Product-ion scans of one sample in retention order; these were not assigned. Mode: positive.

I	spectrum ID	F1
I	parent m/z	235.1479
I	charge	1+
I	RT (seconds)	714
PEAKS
[56.9880]=1.00
[81.0731]=0.04
[91.0651]=0.03
[95.0160]=0.06
[101.0700]=0.05
[107.0540]=0.05
[109.0940]=0.05
[111.0050]=0.03
[123.0550]=0.09
[133.0770]=0.06
[161.0490]=0.05
[175.0260]=0.05
[179.1331]=0.98
[189.0890]=0.03
[192.9891]=0.03
[217.2220]=0.07
[219.0550]=0.03
[220.1250]=0.16
END

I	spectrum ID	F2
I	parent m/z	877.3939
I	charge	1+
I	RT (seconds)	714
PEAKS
[303.9750]=0.05
[436.8030]=0.04
[437.2411]=1.00
[437.9601]=0.09
[438.3680]=0.04
[460.3870]=0.06
[463.1620]=0.31
[463.5301]=0.04
[535.0990]=0.04
[591.0180]=0.05
[591.3750]=0.04
[725.7531]=0.05
[743.3450]=0.05
[766.4620]=0.05
[816.4260]=0.05
[841.1761]=0.05
[859.0450]=0.08
[859.5090]=0.12
END

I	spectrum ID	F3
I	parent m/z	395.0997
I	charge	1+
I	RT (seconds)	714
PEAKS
[81.1041]=0.06
[95.0200]=0.06
[99.0240]=0.04
[121.1490]=0.05
[123.1610]=0.06
[133.0130]=0.06
[144.9590]=0.03
[165.0630]=0.34
[189.0401]=0.15
[209.1551]=0.03
[225.0711]=0.11
[230.9901]=1.00
[235.2021]=0.03
[279.3031]=0.03
[335.1981]=0.03
[377.0390]=0.10
[378.1341]=0.04
END

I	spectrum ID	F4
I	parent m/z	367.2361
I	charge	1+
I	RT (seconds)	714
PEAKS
[56.9040]=0.05
[58.9770]=0.17
[84.0240]=0.06
[85.1161]=0.09
[95.0410]=0.06
[115.0250]=0.05
[121.0550]=0.07
[123.1020]=0.07
[150.9810]=0.06
[156.9901]=0.07
[164.9621]=0.10
[189.0350]=0.06
[203.0401]=1.00
[226.0000]=0.09
[244.0081]=0.25
[307.2101]=0.16
[321.0881]=0.05
[349.2720]=0.13
END

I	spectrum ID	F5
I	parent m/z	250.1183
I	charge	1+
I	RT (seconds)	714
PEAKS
[55.0161]=0.38
[56.8960]=0.43
[57.9850]=0.26
[58.9431]=0.66
[78.9850]=0.56
[80.9891]=1.00
[81.9021]=0.26
[101.0320]=0.26
[104.9891]=0.51
[109.1410]=0.45
[119.0391]=0.30
[127.0041]=0.28
[144.9491]=0.42
[162.0930]=0.44
[165.8691]=0.26
[175.9810]=0.39
[201.9651]=0.44
[232.1370]=0.76
END

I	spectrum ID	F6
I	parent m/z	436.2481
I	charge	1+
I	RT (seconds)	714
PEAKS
[69.0231]=0.16
[99.0250]=0.22
[111.0560]=0.15
[113.0840]=0.12
[119.0711]=0.81
[120.1170]=1.00
[121.0390]=0.38
[123.0750]=0.17
[135.0330]=0.27
[136.1201]=0.25
[137.1100]=0.18
[193.0261]=0.11
[201.9480]=0.14
[209.0970]=0.13
[227.1420]=0.16
[324.0891]=0.09
[355.1650]=0.13
[418.2990]=0.16
END

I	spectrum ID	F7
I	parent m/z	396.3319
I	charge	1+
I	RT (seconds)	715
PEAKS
[70.9920]=0.24
[85.0740]=0.27
[89.0200]=0.92
[101.0081]=0.70
[123.0840]=0.39
[133.1130]=0.45
[137.9740]=0.38
[142.1200]=0.35
[143.1001]=0.22
[164.9580]=0.30
[193.0620]=0.21
[202.1251]=0.33
[231.1990]=0.80
[232.0260]=1.00
[239.2650]=0.42
[329.2391]=0.26
[361.0460]=0.24
[378.2950]=0.82
END

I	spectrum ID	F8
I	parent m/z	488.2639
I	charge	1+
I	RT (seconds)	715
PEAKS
[74.0380]=0.88
[119.0561]=1.00
[135.0361]=0.24
[281.0830]=0.05
[415.2000]=0.08
END

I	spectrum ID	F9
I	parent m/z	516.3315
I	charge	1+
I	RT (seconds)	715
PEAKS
[61.9060]=0.09
[85.0320]=0.08
[86.0790]=0.13
[88.0710]=0.05
[102.1210]=1.00
[103.1330]=0.41
[104.0500]=0.30
[119.0870]=0.45
[120.0870]=0.12
[120.9921]=0.04
[123.0840]=0.04
[133.0631]=0.06
[135.0630]=0.09
[184.1230]=0.07
[284.0591]=0.04
[395.1880]=0.04
[470.5500]=0.04
END

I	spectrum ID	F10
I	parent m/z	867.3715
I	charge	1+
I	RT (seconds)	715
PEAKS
[81.0190]=0.07
[102.0090]=0.04
[386.9861]=0.05
[437.2370]=0.47
[438.2160]=0.77
[438.9690]=0.14
[439.2850]=0.22
[453.1340]=0.43
[454.1820]=0.62
[454.6550]=0.05
[455.1760]=1.00
[467.2860]=0.04
[513.0830]=0.05
[533.9731]=0.04
[563.1710]=0.04
[637.1280]=0.04
[658.3101]=0.04
[670.6090]=0.08
END

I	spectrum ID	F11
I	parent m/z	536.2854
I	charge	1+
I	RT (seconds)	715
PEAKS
[72.9380]=0.05
[91.0850]=0.05
[104.0890]=0.07
[122.0480]=0.50
[148.9411]=0.19
[167.0890]=0.15
[184.0030]=0.04
[202.1280]=0.04
[216.1861]=0.05
[221.0361]=0.07
[223.0061]=0.05
[239.0190]=0.10
[281.1041]=0.16
[299.0261]=1.00
[344.9440]=0.12
[359.0180]=0.11
[415.1340]=0.38
[503.1631]=0.11
END

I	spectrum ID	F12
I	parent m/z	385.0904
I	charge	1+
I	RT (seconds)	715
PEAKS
[73.0301]=0.14
[91.0761]=0.13
[99.0440]=0.13
[102.0270]=0.13
[119.1360]=0.04
[123.0680]=0.08
[149.0220]=0.18
[167.0620]=0.15
[184.0591]=0.07
[193.1610]=0.04
[201.9131]=0.10
[221.0650]=0.38
[225.1250]=1.00
[227.0220]=0.17
[239.0730]=0.43
[284.1160]=0.03
[295.0790]=0.13
[298.9810]=0.22
END

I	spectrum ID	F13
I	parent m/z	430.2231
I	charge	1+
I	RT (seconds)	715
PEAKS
[68.9910]=0.09
[73.0990]=0.11
[90.9531]=0.13
[119.0590]=0.91
[120.1031]=0.14
[133.0811]=1.00
[134.0320]=0.59
[135.1711]=0.21
[148.8650]=0.07
[158.9420]=0.07
[166.9640]=0.07
[216.0860]=0.92
[342.1121]=0.09
[358.8090]=0.15
[359.3680]=0.08
[359.7530]=0.13
[360.0860]=0.16
[412.1590]=0.08
END

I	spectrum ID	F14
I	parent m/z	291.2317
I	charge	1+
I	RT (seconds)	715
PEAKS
[57.0201]=0.12
[58.9740]=0.04
[81.1000]=0.05
[82.9071]=0.06
[95.0710]=0.09
[97.1271]=0.04
[107.0020]=0.07
[119.1331]=0.05
[121.0250]=1.00
[123.1020]=0.13
[151.0341]=0.06
[165.0330]=0.06
[175.1971]=0.05
[196.9720]=0.44
[217.1480]=0.05
[231.1241]=0.06
[245.1080]=0.07
[273.1590]=0.15
END

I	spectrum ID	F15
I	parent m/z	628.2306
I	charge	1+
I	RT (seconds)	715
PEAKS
[101.1090]=0.32
[119.0341]=0.27
[149.0420]=0.25
[214.1900]=0.29
[221.0800]=0.32
[223.0970]=0.28
[225.0020]=0.33
[227.1290]=0.78
[239.0590]=0.36
[240.0650]=0.50
[241.1080]=0.43
[297.0861]=0.47
[298.8840]=0.27
[300.9500]=0.52
[355.0240]=0.27
[554.9760]=0.46
[568.2840]=0.29
[611.1951]=1.00
END

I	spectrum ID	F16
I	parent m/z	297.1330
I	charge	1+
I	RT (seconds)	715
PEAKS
[55.0150]=0.13
[56.9870]=0.27
[69.0230]=0.16
[71.0460]=0.12
[81.0121]=0.19
[83.0580]=0.16
[85.0790]=0.10
[95.1280]=0.12
[109.0850]=0.13
[133.0520]=0.48
[134.0110]=0.31
[135.0670]=0.36
[165.0350]=0.19
[227.0820]=0.10
[239.0431]=0.09
[253.2370]=0.11
[281.1530]=1.00
[283.0261]=0.13
END

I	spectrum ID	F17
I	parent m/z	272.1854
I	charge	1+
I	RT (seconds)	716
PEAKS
[56.9800]=0.18
[57.9981]=0.26
[71.0771]=0.13
[83.0291]=0.08
[85.1150]=0.07
[94.9920]=0.13
[100.0520]=0.07
[104.0800]=0.23
[109.1270]=0.09
[111.1260]=0.09
[125.0841]=0.07
[149.0901]=0.08
[153.0760]=0.07
[195.1610]=0.47
[237.1480]=0.08
[254.2360]=0.84
[255.1210]=0.11
[272.1860]=1.00
END

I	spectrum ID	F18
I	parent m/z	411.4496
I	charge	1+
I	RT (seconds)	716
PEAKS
[56.8900]=0.29
[59.0401]=0.60
[71.1020]=0.54
[85.1050]=0.50
[87.0051]=0.62
[89.0641]=0.27
[100.1101]=0.31
[102.0450]=0.43
[123.0250]=0.79
[134.0591]=0.43
[184.0630]=1.00
[202.1531]=0.86
[268.3310]=0.29
[284.8210]=0.70
[306.1810]=0.56
[366.3080]=0.31
[367.2420]=0.28
[394.3690]=0.51
END

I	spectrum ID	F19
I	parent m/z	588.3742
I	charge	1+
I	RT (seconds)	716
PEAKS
[80.9470]=0.12
[88.9751]=0.22
[101.9690]=0.16
[108.9841]=0.16
[115.9640]=0.13
[119.0061]=0.13
[123.0871]=0.15
[132.9210]=0.18
[155.1700]=0.12
[173.0260]=0.40
[174.1190]=1.00
[227.1050]=0.30
[383.2271]=0.41
[399.2931]=0.79
[414.2431]=0.21
[459.2371]=0.12
[553.3021]=0.21
[573.3930]=0.14
END

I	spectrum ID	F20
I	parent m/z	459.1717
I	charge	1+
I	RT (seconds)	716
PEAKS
[119.1190]=1.00
[120.0711]=0.49
[132.9930]=0.04
[135.0710]=0.23
[136.1111]=0.07
[147.1251]=0.06
[148.9850]=0.04
[166.9730]=0.05
[223.0650]=0.03
[225.0960]=0.05
[226.9730]=0.04
[239.0961]=0.04
[282.0090]=0.04
[412.8850]=0.04
[416.2680]=0.08
END

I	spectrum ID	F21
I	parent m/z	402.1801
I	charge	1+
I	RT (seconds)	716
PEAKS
[56.9090]=0.03
[60.9810]=0.06
[95.1291]=0.03
[105.0620]=0.73
[118.9940]=1.00
[121.0211]=0.04
[123.0830]=0.07
[129.0250]=0.04
[132.9751]=0.07
[135.0701]=0.04
[146.9930]=0.03
[175.0700]=0.05
[213.1760]=0.03
[288.9691]=0.10
[327.0510]=0.03
[343.2210]=0.04
[345.1281]=0.36
END

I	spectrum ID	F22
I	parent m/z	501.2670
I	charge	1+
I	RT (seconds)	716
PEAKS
[86.0950]=1.00
[87.0180]=0.35
[102.0721]=0.20
[111.0051]=0.13
[119.0860]=0.17
[123.0671]=0.27
[136.8910]=0.13
[203.1421]=0.12
[217.1700]=0.12
[297.0190]=0.24
[361.0470]=0.14
[389.1691]=0.13
[398.2271]=0.18
[430.5240]=0.12
[441.1120]=0.11
[453.2450]=0.16
[483.0920]=0.21
[483.4530]=0.12
END

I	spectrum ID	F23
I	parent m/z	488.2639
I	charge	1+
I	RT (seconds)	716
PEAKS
[74.0291]=0.64
[75.0120]=0.13
[119.0960]=1.00
[120.0581]=0.28
[133.0130]=0.03
[135.0891]=0.24
[135.9901]=0.06
[147.0531]=0.03
[415.0900]=0.04
[416.2761]=0.04
END

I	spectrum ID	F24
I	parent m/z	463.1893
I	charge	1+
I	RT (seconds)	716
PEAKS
[72.9980]=0.16
[74.0310]=0.07
[119.0700]=0.08
[123.1070]=0.06
[133.0880]=0.09
[148.9990]=0.19
[166.8550]=0.12
[167.9750]=0.09
[225.9460]=0.06
[300.8921]=0.05
[329.0880]=0.32
[342.0750]=0.26
[343.0331]=0.07
[359.0070]=0.46
[359.9770]=1.00
[430.1020]=0.57
[445.1821]=0.09
[445.9821]=0.12
END

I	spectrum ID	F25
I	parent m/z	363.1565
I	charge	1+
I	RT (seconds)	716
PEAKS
[57.0170]=0.31
[81.1070]=0.39
[84.0421]=0.25
[85.0980]=0.12
[102.0680]=0.42
[123.1340]=0.94
[143.0981]=0.68
[144.9590]=0.22
[148.9621]=0.37
[159.0410]=0.11
[184.1111]=0.40
[192.9960]=0.20
[202.0630]=1.00
[216.1870]=0.40
[245.1780]=0.18
[284.7310]=0.74
[302.2131]=0.12
[345.2350]=0.12
END

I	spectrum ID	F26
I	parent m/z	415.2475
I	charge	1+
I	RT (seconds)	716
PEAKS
[107.8870]=0.03
[119.0040]=1.00
[129.1411]=0.06
[133.1080]=0.41
[135.1100]=0.72
[147.0110]=0.03
END

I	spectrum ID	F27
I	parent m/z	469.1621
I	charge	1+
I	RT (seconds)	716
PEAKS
[84.0840]=0.29
[102.0791]=0.55
[119.0290]=0.35
[123.1190]=1.00
[132.9980]=0.91
[171.0651]=0.38
[182.0310]=0.24
[184.1100]=0.49
[202.1320]=0.44
[277.2841]=0.30
[312.7650]=0.51
[319.0520]=0.97
[321.1100]=0.57
[341.1801]=0.35
[397.4760]=0.32
[409.2090]=0.29
[433.1900]=0.38
[451.1660]=0.63
END

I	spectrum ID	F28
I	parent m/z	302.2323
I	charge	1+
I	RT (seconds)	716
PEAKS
[54.9430]=0.12
[56.9411]=0.21
[67.0520]=0.37
[68.9960]=0.14
[81.0171]=0.19
[85.0460]=0.23
[95.0041]=0.35
[99.0390]=1.00
[102.0900]=0.71
[104.9311]=0.12
[109.0050]=0.10
[113.0200]=0.34
[123.0950]=0.27
[131.0510]=0.10
[137.0260]=0.10
[163.0680]=0.14
[202.1050]=0.27
[213.0620]=0.19
END

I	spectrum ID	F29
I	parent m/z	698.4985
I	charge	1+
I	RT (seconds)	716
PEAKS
[72.9911]=0.11
[123.1010]=0.05
[148.9281]=0.23
[166.9720]=0.19
[221.0621]=0.48
[224.7500]=0.05
[225.0560]=0.45
[226.8910]=0.12
[239.1140]=0.62
[281.0031]=0.06
[284.2560]=1.00
[284.8551]=0.04
[295.1460]=0.36
[298.9980]=0.50
[312.8720]=0.04
[313.2440]=0.07
[355.1590]=0.06
[369.0860]=0.33
END

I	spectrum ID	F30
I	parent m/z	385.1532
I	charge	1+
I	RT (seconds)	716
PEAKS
[73.0470]=0.20
[91.0570]=0.21
[149.0150]=0.25
[151.0480]=0.13
[221.0551]=0.24
[223.0320]=0.39
[225.0760]=0.56
[226.0050]=0.18
[227.0381]=1.00
[239.2070]=0.13
[240.0701]=0.11
[240.9951]=0.37
[246.0881]=0.10
[297.0991]=0.20
[298.1021]=0.13
[299.0710]=0.18
[300.9570]=0.22
[331.2110]=0.16
END

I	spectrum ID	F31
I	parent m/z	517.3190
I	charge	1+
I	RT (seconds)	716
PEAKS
[85.0271]=0.08
[102.1151]=1.00
[103.0800]=0.23
[119.0930]=0.23
[120.0571]=0.10
[135.0210]=0.03
[202.0851]=0.04
[416.2580]=0.04
END

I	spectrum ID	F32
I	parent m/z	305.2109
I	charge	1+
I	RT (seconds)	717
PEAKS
[56.8941]=0.22
[81.0660]=0.33
[95.0041]=0.23
[109.1340]=0.33
[111.0560]=0.40
[112.0620]=0.29
[120.9381]=0.22
[123.1240]=0.44
[135.0850]=0.27
[145.1130]=0.23
[163.1580]=0.23
[164.0600]=1.00
[165.1680]=0.19
[173.0690]=0.28
[227.1150]=0.23
[231.0760]=0.32
[259.0070]=0.36
[287.0100]=0.38
END

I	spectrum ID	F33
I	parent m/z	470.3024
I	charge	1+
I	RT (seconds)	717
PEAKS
[86.9900]=0.17
[102.0640]=0.07
[123.0221]=0.18
[133.9010]=0.06
[142.1101]=0.11
[144.1730]=0.06
[169.0631]=0.09
[175.1061]=0.09
[184.1650]=1.00
[201.9560]=0.10
[284.3220]=0.14
[300.9930]=0.07
[370.1320]=0.43
[399.2510]=0.12
[406.9300]=0.06
[417.2320]=0.10
[452.1441]=0.08
[453.2180]=0.08
END

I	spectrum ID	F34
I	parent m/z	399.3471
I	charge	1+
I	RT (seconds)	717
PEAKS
[56.8980]=0.61
[57.9530]=0.28
[70.9250]=0.36
[88.0210]=0.25
[101.0410]=0.40
[111.0330]=0.57
[119.0190]=1.00
[119.9580]=0.28
[123.1060]=0.44
[129.1020]=0.40
[143.0551]=0.33
[198.9220]=0.21
[199.2550]=0.21
[213.1931]=0.39
[214.0870]=0.49
[221.1610]=0.30
[267.1261]=0.27
[382.2851]=0.21
END

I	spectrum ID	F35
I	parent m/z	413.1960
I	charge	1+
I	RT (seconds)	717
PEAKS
[57.0210]=0.05
[68.9840]=0.07
[71.0231]=0.05
[85.0020]=0.06
[101.0690]=0.04
[107.1191]=0.05
[111.0970]=0.08
[119.0971]=1.00
[123.0820]=0.09
[129.0561]=0.08
[133.0710]=0.69
[135.0090]=0.10
[145.0110]=0.06
[171.0830]=0.07
[201.9870]=0.06
[279.1211]=0.04
[301.0790]=0.08
[395.0350]=0.05
END

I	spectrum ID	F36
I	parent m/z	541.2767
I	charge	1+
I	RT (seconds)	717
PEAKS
[104.0660]=0.09
[119.0520]=0.15
[123.0410]=0.05
[127.0461]=1.00
[184.0390]=0.16
[184.9730]=0.06
[202.0990]=0.06
[301.9530]=0.03
[402.4030]=0.03
[407.0710]=0.06
[523.7550]=0.03
END

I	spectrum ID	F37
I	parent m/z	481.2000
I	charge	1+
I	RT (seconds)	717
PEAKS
[123.0620]=0.09
[133.1160]=0.10
[167.1050]=0.14
[202.0520]=0.10
[223.0670]=0.13
[225.1800]=0.09
[229.1591]=0.10
[239.0531]=0.09
[241.1170]=0.09
[285.3061]=0.14
[297.0721]=0.13
[299.0790]=0.11
[328.0450]=0.16
[346.0550]=0.21
[371.3711]=0.13
[373.1111]=0.13
[462.2321]=1.00
[462.6841]=0.09
END

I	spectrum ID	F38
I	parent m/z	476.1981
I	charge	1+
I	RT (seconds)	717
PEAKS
[81.0500]=0.23
[102.1091]=0.51
[123.0701]=0.67
[167.0490]=0.24
[184.1800]=0.23
[202.0860]=1.00
[222.0400]=0.27
[225.0550]=0.24
[227.0031]=0.23
[227.9320]=0.29
[241.0720]=0.29
[285.2021]=0.37
[297.9870]=0.28
[301.0830]=0.25
[302.0110]=0.21
[334.6880]=0.71
[372.1370]=0.32
[384.9820]=0.30
END

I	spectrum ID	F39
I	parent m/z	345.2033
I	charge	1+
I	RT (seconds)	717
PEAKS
[56.9190]=0.19
[59.9920]=0.19
[81.0391]=0.14
[84.0311]=0.35
[85.0331]=1.00
[86.0460]=0.26
[95.0761]=0.30
[102.0871]=0.35
[110.9740]=0.28
[123.0640]=0.15
[162.9311]=0.19
[175.0121]=0.16
[197.1200]=0.15
[222.0500]=0.61
[227.1261]=0.17
[283.2310]=0.16
[286.0791]=0.15
[328.1391]=0.18
END

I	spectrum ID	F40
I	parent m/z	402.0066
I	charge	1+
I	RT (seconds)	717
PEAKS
[54.9540]=0.04
[73.0620]=0.04
[91.0881]=0.04
[98.9871]=1.00
[149.0360]=0.09
[166.9160]=0.09
[221.1131]=0.19
[225.0611]=0.37
[226.9410]=0.04
[239.1060]=0.25
[295.0561]=0.25
[299.0511]=0.09
[313.2090]=0.12
END

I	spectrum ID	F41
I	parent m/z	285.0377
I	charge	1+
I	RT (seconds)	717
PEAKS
[54.9730]=0.33
[56.9280]=0.35
[62.9601]=0.30
[66.9540]=0.88
[85.1030]=0.76
[87.9421]=0.46
[95.0540]=0.55
[99.0130]=0.96
[113.0320]=0.33
[123.1450]=0.36
[142.0380]=0.77
[143.0741]=0.65
[144.0181]=1.00
[159.9670]=0.62
[202.2160]=0.43
[225.0650]=0.34
[267.1690]=0.37
[268.9840]=0.46
END

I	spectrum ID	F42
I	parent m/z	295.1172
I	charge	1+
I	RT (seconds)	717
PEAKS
[56.9631]=0.09
[69.0050]=0.03
[73.0741]=0.13
[85.0770]=0.04
[91.0370]=0.13
[95.0571]=0.04
[97.0380]=0.10
[99.0990]=0.03
[107.0881]=0.04
[109.0270]=0.04
[123.0980]=0.04
[126.9940]=0.03
[133.0811]=1.00
[151.1021]=0.05
[221.0051]=0.03
[225.0271]=0.63
[227.0211]=0.10
[277.2071]=0.04
END

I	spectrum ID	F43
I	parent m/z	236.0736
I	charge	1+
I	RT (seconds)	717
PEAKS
[55.9950]=0.05
[57.0401]=0.29
[57.9261]=0.12
[59.0460]=0.03
[76.9770]=0.09
[81.0371]=0.03
[95.0141]=0.46
[104.0030]=0.07
[105.0301]=0.11
[107.0020]=0.03
[140.9731]=0.64
[142.1530]=0.05
[179.0450]=0.07
[180.0900]=0.28
[208.1300]=0.05
[219.0741]=1.00
[221.1220]=0.09
END

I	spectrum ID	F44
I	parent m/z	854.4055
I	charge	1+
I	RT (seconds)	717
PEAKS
[119.1080]=0.16
[202.0381]=0.03
[437.1681]=0.46
[438.2510]=1.00
[439.1930]=0.98
[440.2040]=0.41
[837.4700]=0.03
[837.9611]=0.03
END

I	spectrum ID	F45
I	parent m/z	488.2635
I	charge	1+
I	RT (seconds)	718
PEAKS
[74.0881]=0.35
[75.0680]=0.11
[76.0381]=0.12
[99.1300]=0.07
[102.0350]=0.08
[119.0051]=1.00
[120.0650]=0.39
[120.9970]=0.08
[123.1530]=0.03
[130.0410]=0.03
[133.0661]=0.14
[135.1560]=0.23
[136.0670]=0.10
[147.1290]=0.04
[279.2460]=0.03
[417.2621]=0.05
END

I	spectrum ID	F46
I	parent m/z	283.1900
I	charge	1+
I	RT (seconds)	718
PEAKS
[54.8911]=0.11
[88.0660]=0.37
[119.0930]=0.07
[142.1151]=1.00
END

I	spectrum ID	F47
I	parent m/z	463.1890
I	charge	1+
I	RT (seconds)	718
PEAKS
[69.0120]=0.06
[72.9910]=0.17
[90.9810]=0.09
[119.0390]=0.13
[133.0181]=0.42
[149.0271]=0.22
[159.0561]=0.06
[166.9680]=0.16
[202.1030]=0.07
[225.0980]=0.06
[279.2090]=0.09
[330.0431]=0.14
[342.7490]=0.06
[344.7680]=0.07
[358.9850]=0.24
[360.0340]=0.11
[360.9360]=1.00
[431.1241]=0.34
END

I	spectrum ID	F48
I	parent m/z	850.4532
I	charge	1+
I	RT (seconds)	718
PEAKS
[118.9951]=1.00
[120.1450]=0.36
[135.0810]=0.30
[141.1081]=0.18
[202.0710]=0.16
[238.9640]=0.33
[255.0351]=0.20
[270.8690]=0.15
[313.2390]=0.16
[417.0660]=0.21
[419.4160]=0.47
[466.4650]=0.17
[473.5001]=0.19
[594.4821]=0.20
[618.4850]=0.17
[754.4271]=0.17
[767.0560]=0.18
[806.7541]=0.17
END

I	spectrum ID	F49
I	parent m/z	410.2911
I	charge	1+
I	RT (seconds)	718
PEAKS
[55.9530]=0.35
[57.9880]=0.32
[81.0350]=0.48
[100.0530]=0.31
[123.1540]=1.00
[143.1410]=0.49
[156.0011]=0.55
[190.1151]=0.23
[195.0890]=0.24
[202.0641]=0.38
[243.2260]=0.28
[284.8931]=0.51
[311.1200]=0.29
[336.9691]=0.21
[351.9881]=0.23
[357.1571]=0.94
[376.4181]=0.28
[391.9480]=0.25
END

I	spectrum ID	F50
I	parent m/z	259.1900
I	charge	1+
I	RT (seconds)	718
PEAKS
[54.9900]=0.49
[57.0271]=0.55
[98.9611]=0.50
[101.0670]=0.73
[105.0790]=0.49
[111.1040]=0.74
[121.0471]=0.44
[128.9600]=0.72
[133.0430]=1.00
[137.1200]=0.42
[159.0360]=0.70
[174.8850]=0.79
[185.0980]=0.43
[189.0100]=0.44
[199.0410]=0.73
[213.1141]=0.44
[217.0630]=0.48
[241.1120]=0.70
END

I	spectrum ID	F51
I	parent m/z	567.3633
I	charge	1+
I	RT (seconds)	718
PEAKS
[84.0641]=0.20
[123.1420]=0.35
[133.0800]=0.17
[153.0380]=0.30
[166.1821]=0.23
[202.1990]=0.25
[284.0860]=0.44
[284.8920]=0.26
[325.6630]=0.37
[335.1130]=0.33
[374.6850]=0.18
[425.7081]=0.23
[426.4211]=0.31
[485.2121]=1.00
[525.9650]=0.19
[526.3130]=0.28
[540.7430]=0.23
[549.2770]=0.23
END

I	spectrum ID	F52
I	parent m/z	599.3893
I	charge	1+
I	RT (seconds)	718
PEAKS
[84.0340]=0.23
[102.1191]=0.57
[119.1581]=0.30
[123.1350]=0.34
[165.8801]=0.13
[184.1100]=0.90
[184.9990]=0.27
[202.0600]=0.27
[211.0631]=0.13
[216.1210]=0.68
[298.2490]=0.83
[385.0240]=0.19
[385.3570]=0.24
[437.2000]=1.00
[448.5361]=0.13
[499.4960]=0.22
[528.4070]=0.13
[581.1910]=0.18
END

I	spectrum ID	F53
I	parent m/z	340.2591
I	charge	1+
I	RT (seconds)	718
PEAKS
[56.9140]=0.51
[73.0480]=0.32
[85.0411]=0.41
[87.9461]=0.27
[99.9760]=0.62
[109.1330]=0.32
[123.1440]=0.31
[161.1221]=0.25
[182.0981]=0.56
[193.1630]=0.26
[202.1691]=0.34
[205.1040]=0.38
[210.1360]=0.31
[213.1951]=0.33
[227.1040]=0.46
[228.0811]=0.33
[277.3480]=0.26
[322.1020]=1.00
END

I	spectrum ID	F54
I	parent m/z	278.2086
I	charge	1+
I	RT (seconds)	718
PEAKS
[56.9490]=0.58
[58.0461]=0.20
[59.9381]=1.00
[81.0730]=0.23
[109.1211]=0.14
[121.0140]=0.14
[133.1140]=0.14
[134.0251]=0.35
[148.1660]=0.17
[166.0361]=0.16
[171.8990]=0.24
[204.0721]=0.19
[218.9961]=0.31
[222.1040]=0.41
[232.1751]=0.30
[235.7720]=0.15
[236.1480]=0.60
[261.1310]=0.22
END

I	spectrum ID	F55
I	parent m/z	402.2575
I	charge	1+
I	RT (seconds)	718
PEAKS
[73.0020]=0.03
[91.0880]=0.04
[99.0041]=1.00
[119.0340]=0.04
[148.9810]=0.07
[167.0890]=0.07
[221.1310]=0.17
[225.0201]=0.36
[227.0280]=0.05
[239.1040]=0.22
[295.0510]=0.21
[299.1010]=0.10
[313.1470]=0.13
END

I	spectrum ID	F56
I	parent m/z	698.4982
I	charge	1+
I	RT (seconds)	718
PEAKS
[73.0540]=0.27
[148.9841]=0.37
[167.1020]=0.27
[202.0450]=0.17
[216.1020]=0.22
[221.0931]=0.66
[222.0361]=0.31
[224.9920]=1.00
[226.0630]=0.42
[239.1510]=0.93
[240.0320]=0.40
[284.3510]=0.59
[285.3330]=0.70
[295.1130]=0.54
[295.9940]=0.45
[299.2130]=0.25
[300.1580]=0.38
[370.0590]=0.28
END

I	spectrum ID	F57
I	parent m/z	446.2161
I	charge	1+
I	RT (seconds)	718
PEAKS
[69.0291]=0.04
[90.9990]=0.03
[99.0591]=0.17
[119.0500]=1.00
[129.0190]=0.04
[133.0680]=0.03
[135.0291]=0.28
[147.0311]=0.03
[281.1100]=0.07
[359.9490]=0.09
[415.2550]=0.06
END

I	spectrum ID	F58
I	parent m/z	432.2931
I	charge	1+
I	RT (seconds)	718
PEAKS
[119.1150]=1.00
[147.0970]=0.22
[281.0840]=0.24
[415.2201]=0.12
END

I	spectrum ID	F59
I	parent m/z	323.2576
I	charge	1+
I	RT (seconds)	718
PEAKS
[56.9560]=0.45
[59.0330]=0.32
[95.0151]=0.41
[98.9610]=0.44
[105.1260]=0.24
[109.1281]=0.35
[121.1320]=0.36
[123.0980]=0.89
[133.1390]=0.64
[148.9861]=0.25
[163.0440]=0.45
[177.0060]=0.25
[193.0811]=0.27
[213.1390]=0.37
[231.2300]=0.28
[247.1891]=0.28
[263.2510]=0.37
[305.1530]=1.00
END

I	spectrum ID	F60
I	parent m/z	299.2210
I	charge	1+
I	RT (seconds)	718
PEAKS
[54.9381]=0.12
[56.9171]=0.15
[68.9391]=0.21
[81.0500]=0.21
[83.0550]=0.16
[85.1170]=0.11
[97.1000]=0.11
[101.0730]=0.11
[107.0590]=0.11
[109.1100]=0.12
[111.0291]=0.12
[117.0251]=0.10
[123.1330]=0.19
[133.0680]=0.62
[134.1110]=0.24
[253.0401]=0.10
[281.0930]=1.00
[282.9300]=0.19
END

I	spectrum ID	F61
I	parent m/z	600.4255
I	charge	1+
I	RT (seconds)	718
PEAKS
[119.1041]=0.55
[133.0830]=0.07
[135.0460]=0.08
[184.1360]=0.17
[186.1240]=1.00
[216.0561]=0.18
[247.1490]=0.07
[285.2260]=0.07
[298.3480]=0.10
[298.9850]=0.08
[299.3530]=0.10
[370.9500]=0.14
[386.2641]=0.07
[437.1551]=0.07
[438.3551]=0.14
[465.3970]=0.06
[523.3550]=0.07
[535.0450]=0.07
END

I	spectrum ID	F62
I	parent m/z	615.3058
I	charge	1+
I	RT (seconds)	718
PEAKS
[119.0861]=1.00
[123.0770]=0.06
[135.1221]=0.14
[200.1470]=0.10
[201.1151]=0.26
[209.8940]=0.07
[216.0891]=0.07
[269.0960]=0.07
[279.1651]=0.07
[356.1030]=0.06
[357.0081]=0.08
[359.2700]=0.07
[371.2391]=0.15
[400.9450]=0.11
[437.4821]=0.08
[515.3611]=0.09
[571.4470]=0.07
[597.2731]=0.07
END

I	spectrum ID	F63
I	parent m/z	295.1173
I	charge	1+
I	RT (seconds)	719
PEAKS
[57.0110]=0.15
[58.9081]=0.08
[73.0570]=0.23
[74.0180]=0.10
[80.9740]=0.07
[85.0720]=0.07
[87.0290]=0.28
[90.9791]=0.23
[92.1151]=0.13
[97.0610]=0.14
[133.0480]=0.62
[134.0930]=1.00
[141.0831]=0.08
[225.0590]=0.54
[226.0760]=0.99
[227.0310]=0.13
[227.9760]=0.15
[278.2630]=0.12
END

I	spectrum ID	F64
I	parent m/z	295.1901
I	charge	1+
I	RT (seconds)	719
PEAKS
[57.0131]=0.07
[72.9891]=0.13
[85.0140]=0.04
[91.0650]=0.13
[96.9771]=0.09
[99.0540]=0.03
[107.1011]=0.04
[109.0120]=0.03
[123.1050]=0.03
[127.0600]=0.04
[133.0600]=1.00
[151.0441]=0.05
[225.1001]=0.54
[227.0270]=0.10
[277.1971]=0.05
END

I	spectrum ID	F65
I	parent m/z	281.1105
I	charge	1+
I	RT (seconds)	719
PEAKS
[54.9880]=0.07
[57.0031]=0.19
[60.9821]=0.17
[69.0080]=0.41
[71.0310]=0.03
[73.0051]=0.04
[80.9880]=0.06
[83.0971]=0.16
[85.0731]=0.18
[87.0350]=0.03
[91.0571]=0.11
[99.0500]=0.03
[111.0130]=0.11
[119.0680]=0.08
[129.0750]=0.07
[135.0410]=1.00
[147.0360]=0.04
END

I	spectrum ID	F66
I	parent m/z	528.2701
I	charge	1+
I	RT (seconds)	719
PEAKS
[70.0690]=0.04
[84.0010]=0.06
[102.0320]=0.04
[114.0360]=1.00
[115.0561]=0.36
[119.0950]=0.27
[121.0381]=0.04
[122.9630]=0.06
[133.0521]=0.10
[135.0131]=0.05
[184.0270]=0.06
[281.2820]=0.05
[285.2040]=0.05
[327.9360]=0.04
[429.0390]=0.06
[437.3021]=0.05
[451.3220]=0.05
[511.2300]=0.06
END

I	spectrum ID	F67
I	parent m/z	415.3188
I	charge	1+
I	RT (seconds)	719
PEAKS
[91.8740]=0.04
[118.9620]=1.00
[133.1091]=0.31
[135.1020]=0.49
END

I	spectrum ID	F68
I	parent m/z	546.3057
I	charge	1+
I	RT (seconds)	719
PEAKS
[85.9351]=0.05
[90.0960]=0.15
[91.0110]=0.05
[114.0540]=0.08
[119.0471]=1.00
[120.1240]=0.05
[132.1090]=0.65
[135.0720]=0.18
[155.0261]=0.04
[183.9841]=0.04
[202.0960]=0.05
[281.0220]=0.08
[312.0450]=0.04
[329.1440]=0.04
[360.0941]=0.06
[415.2210]=0.13
[422.3021]=0.05
[504.3690]=0.06
END

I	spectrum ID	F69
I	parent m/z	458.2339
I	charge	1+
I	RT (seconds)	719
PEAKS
[119.0780]=1.00
[123.1140]=0.12
[133.0470]=0.11
[134.9950]=0.08
[143.0931]=0.07
[184.0330]=0.07
[202.0110]=0.05
[227.0481]=0.04
[306.0670]=0.04
[320.2380]=0.05
[335.2290]=0.10
[355.1081]=0.07
[357.2981]=0.06
[383.0960]=0.04
[397.3281]=0.07
[439.2100]=0.10
[439.8190]=0.06
[440.2320]=0.18
END

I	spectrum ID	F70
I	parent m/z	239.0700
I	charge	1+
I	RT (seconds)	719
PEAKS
[56.9171]=0.18
[69.0551]=0.11
[72.9510]=0.14
[83.0711]=0.10
[88.9721]=0.17
[91.0540]=0.26
[95.0670]=0.16
[105.0510]=0.25
[109.1280]=0.15
[119.1450]=0.09
[123.0780]=0.19
[133.0551]=0.13
[137.0890]=0.09
[161.0310]=0.08
[165.0990]=0.08
[207.0311]=0.09
[221.0990]=0.50
[239.0690]=1.00
END

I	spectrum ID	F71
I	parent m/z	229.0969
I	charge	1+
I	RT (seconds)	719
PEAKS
[55.0121]=0.19
[56.9890]=0.09
[66.9610]=0.10
[69.0350]=0.26
[73.0290]=0.07
[83.0431]=0.17
[88.0440]=0.13
[95.0490]=0.23
[100.0480]=1.00
[105.0810]=0.10
[108.0410]=0.56
[109.1230]=0.13
[114.1101]=0.14
[115.0550]=0.16
[123.0161]=0.08
[145.0591]=0.07
[151.0720]=0.11
[183.0060]=0.07
END

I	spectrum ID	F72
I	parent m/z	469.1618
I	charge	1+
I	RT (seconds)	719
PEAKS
[58.9691]=0.15
[87.0040]=0.23
[102.0570]=0.14
[123.1341]=0.15
[132.9520]=0.16
[142.1430]=0.28
[143.1491]=0.13
[156.1240]=0.38
[184.2191]=1.00
[202.0830]=0.11
[319.1470]=0.11
[370.1530]=0.80
[381.0860]=0.12
[399.1570]=0.16
[417.1821]=0.18
[452.1690]=0.20
[452.7350]=0.16
[453.2740]=0.12
END

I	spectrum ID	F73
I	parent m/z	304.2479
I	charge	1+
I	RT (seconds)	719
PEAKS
[54.9810]=0.06
[57.0680]=0.05
[69.0511]=0.45
[71.0280]=0.05
[82.9651]=0.06
[91.0580]=0.07
[98.9051]=0.07
[107.1080]=0.05
[111.1510]=1.00
[113.0740]=0.31
[123.0980]=0.05
[142.0500]=0.05
[199.1050]=0.09
[211.9700]=0.06
[276.1130]=0.05
[286.1930]=0.06
[286.9441]=0.05
[304.2490]=0.66
END

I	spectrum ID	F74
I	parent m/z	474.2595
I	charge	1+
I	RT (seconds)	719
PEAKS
[59.9320]=0.43
[60.9391]=0.08
[119.1460]=1.00
[120.1100]=0.21
[123.0980]=0.05
[129.1070]=0.04
[133.1730]=0.10
[135.1000]=0.12
[172.0810]=0.04
[416.0731]=0.05
END

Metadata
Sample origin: Homo sapiens
MS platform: Orbitrap Eclipse
Sample: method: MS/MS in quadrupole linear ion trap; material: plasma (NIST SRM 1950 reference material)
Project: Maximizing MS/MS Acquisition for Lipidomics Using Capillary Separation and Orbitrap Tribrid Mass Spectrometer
